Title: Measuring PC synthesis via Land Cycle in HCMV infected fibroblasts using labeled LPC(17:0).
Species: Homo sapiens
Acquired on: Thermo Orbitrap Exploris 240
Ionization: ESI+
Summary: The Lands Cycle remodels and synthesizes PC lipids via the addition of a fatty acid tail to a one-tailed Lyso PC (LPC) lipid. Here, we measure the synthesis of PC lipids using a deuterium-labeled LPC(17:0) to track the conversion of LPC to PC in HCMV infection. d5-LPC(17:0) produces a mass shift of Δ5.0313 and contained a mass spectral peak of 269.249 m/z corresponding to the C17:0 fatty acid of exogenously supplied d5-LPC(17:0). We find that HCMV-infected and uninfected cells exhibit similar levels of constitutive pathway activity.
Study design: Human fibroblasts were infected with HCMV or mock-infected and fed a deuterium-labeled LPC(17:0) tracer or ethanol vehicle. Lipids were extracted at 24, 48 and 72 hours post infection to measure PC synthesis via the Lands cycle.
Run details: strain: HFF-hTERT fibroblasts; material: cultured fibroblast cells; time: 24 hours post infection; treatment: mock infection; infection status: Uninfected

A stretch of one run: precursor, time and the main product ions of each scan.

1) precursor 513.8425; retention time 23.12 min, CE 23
# above 50% of base peak
228.9652 / 260.2848 / 347.1917 / 402.0139
# 15-50%
111.1509 / 167.1946

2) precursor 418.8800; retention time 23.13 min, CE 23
# above 50% of base peak
52.9541 / 61.0121 / 71.1034 / 122.0365 / 379.2894 / 380.2307

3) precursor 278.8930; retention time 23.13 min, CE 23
# above 50% of base peak
146.0910 / 202.0658
# 15-50%
62.0457 / 106.1006

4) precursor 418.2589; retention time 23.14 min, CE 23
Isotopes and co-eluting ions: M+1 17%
# above 50% of base peak
202.0894 / 228.9638
# 15-50%
183.8580 / 308.8967

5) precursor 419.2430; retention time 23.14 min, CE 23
# above 50% of base peak
104.0576 / 158.1192 / 202.0892 / 203.7975 / 342.3156
# 15-50%
109.0462

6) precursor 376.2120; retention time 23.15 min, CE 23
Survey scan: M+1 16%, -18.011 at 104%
# above 50% of base peak
202.0893 / 228.9634
# 15-50%
62.9495 / 81.9280

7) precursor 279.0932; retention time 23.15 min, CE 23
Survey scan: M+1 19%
# above 50% of base peak
279.0933
# 4-15%
118.1028 / 148.9073 / 202.0893 / 239.2368

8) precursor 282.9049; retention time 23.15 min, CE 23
# above 50% of base peak
80.7612 / 83.5641 / 92.3567 / 120.0390 / 136.2224 / 142.6313 / 143.6154 / 162.8662 / 164.7812 / 205.3804

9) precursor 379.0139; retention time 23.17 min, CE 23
# above 50% of base peak
58.8179 / 64.0691 / 76.5453 / 93.5404 / 126.2678 / 214.5953 / 226.6332 / 228.9652 / 292.4883 / 307.5201

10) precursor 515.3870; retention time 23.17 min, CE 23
# above 50% of base peak
193.1976 / 202.0892 / 515.3864
# 15-50%
59.9070 / 79.9567 / 90.0736 / 130.9100 / 157.8921 / 251.9729 / 324.3489

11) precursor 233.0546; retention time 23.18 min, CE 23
# above 50% of base peak
233.0540
# 15-50%
88.9783 / 144.9847 / 228.9662

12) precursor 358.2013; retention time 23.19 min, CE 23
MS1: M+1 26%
# above 50% of base peak
202.0893 / 228.9644
# 15-50%
184.0771

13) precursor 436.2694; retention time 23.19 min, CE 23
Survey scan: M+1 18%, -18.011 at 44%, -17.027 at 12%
# above 50% of base peak
140.1700 / 183.0144 / 196.9368 / 201.9627 / 228.9594 / 318.8635 / 380.8648

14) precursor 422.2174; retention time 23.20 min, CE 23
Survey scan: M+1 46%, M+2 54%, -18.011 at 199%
# above 50% of base peak
202.0893 / 338.4045 / 378.8115 / 388.6528 / 409.3758
# 15-50%
192.2088

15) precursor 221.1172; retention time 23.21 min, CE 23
# above 50% of base peak
221.1172
# 15-50%
90.9766 / 202.0778
# 4-15%
181.8246

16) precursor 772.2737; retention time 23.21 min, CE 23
# above 50% of base peak
202.0779
# 15-50%
80.9481 / 82.1186 / 107.9666 / 139.9503 / 228.9649 / 385.8597 / 617.8209 / 760.9615

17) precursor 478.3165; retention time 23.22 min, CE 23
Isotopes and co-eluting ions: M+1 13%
# above 50% of base peak
202.0780
# 15-50%
103.9148 / 121.0019 / 226.0550 / 352.8134
# 4-15%
51.9709 / 75.0323 / 182.8053

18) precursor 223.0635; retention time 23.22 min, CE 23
# above 50% of base peak
202.0779 / 223.0635
# 15-50%
203.0836

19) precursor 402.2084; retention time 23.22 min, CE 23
# above 50% of base peak
202.0777
# 15-50%
126.9683 / 188.7909 / 189.0017 / 205.0238 / 228.9680
# 4-15%
114.9584

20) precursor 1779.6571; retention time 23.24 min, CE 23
# above 50% of base peak
202.0777 / 228.9592 / 228.9754
# 15-50%
168.4707 / 173.1128 / 185.5914 / 379.2233 / 806.7585 / 1211.8579 / 1697.2645

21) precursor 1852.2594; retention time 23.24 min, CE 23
# above 50% of base peak
202.0782
# 15-50%
180.0487 / 269.8384 / 300.9095 / 301.6547 / 402.9991 / 461.7547 / 593.7237 / 800.0524 / 1174.0083

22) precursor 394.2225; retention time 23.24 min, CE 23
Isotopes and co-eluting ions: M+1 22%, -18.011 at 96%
# above 50% of base peak
57.7275 / 81.7744 / 86.7166 / 88.9785 / 96.1763 / 100.8159 / 228.9597 / 229.4788 / 294.6130 / 312.7924

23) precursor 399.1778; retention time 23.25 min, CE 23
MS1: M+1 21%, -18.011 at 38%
# above 50% of base peak
399.1775
# below 4%
69.9457 / 136.1791 / 156.9622 / 228.9643 / 391.0284

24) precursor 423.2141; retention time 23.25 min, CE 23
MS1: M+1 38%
# above 50% of base peak
423.2137
# 4-15%
91.8902 / 134.9244 / 149.9503 / 215.1315 / 320.6536

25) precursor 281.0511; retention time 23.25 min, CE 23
# above 50% of base peak
228.9652 / 281.0520
# 15-50%
53.0145 / 116.1080 / 127.9932

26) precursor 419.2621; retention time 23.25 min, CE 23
# above 50% of base peak
60.0300 / 73.0018 / 244.9675 / 350.8905 / 357.9212 / 414.0007

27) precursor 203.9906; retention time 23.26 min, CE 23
# above 50% of base peak
203.9910
# 15-50%
146.9911 / 159.1345 / 182.1315 / 189.0379

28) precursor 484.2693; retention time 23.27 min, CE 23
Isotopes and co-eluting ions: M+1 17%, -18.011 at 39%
# above 50% of base peak
228.9640 / 484.2757
# 15-50%
56.9731 / 68.8864 / 318.0789 / 331.9340

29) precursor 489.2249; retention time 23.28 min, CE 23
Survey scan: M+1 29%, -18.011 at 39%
# above 50% of base peak
489.2251
# 15-50%
228.9606
# 4-15%
88.9781 / 107.8653 / 150.8198 / 202.0658 / 218.9486 / 333.0156 / 362.3905 / 400.9875

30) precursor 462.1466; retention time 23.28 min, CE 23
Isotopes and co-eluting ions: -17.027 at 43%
# above 50% of base peak
66.8853 / 104.0614 / 178.9354 / 196.9167 / 204.1172
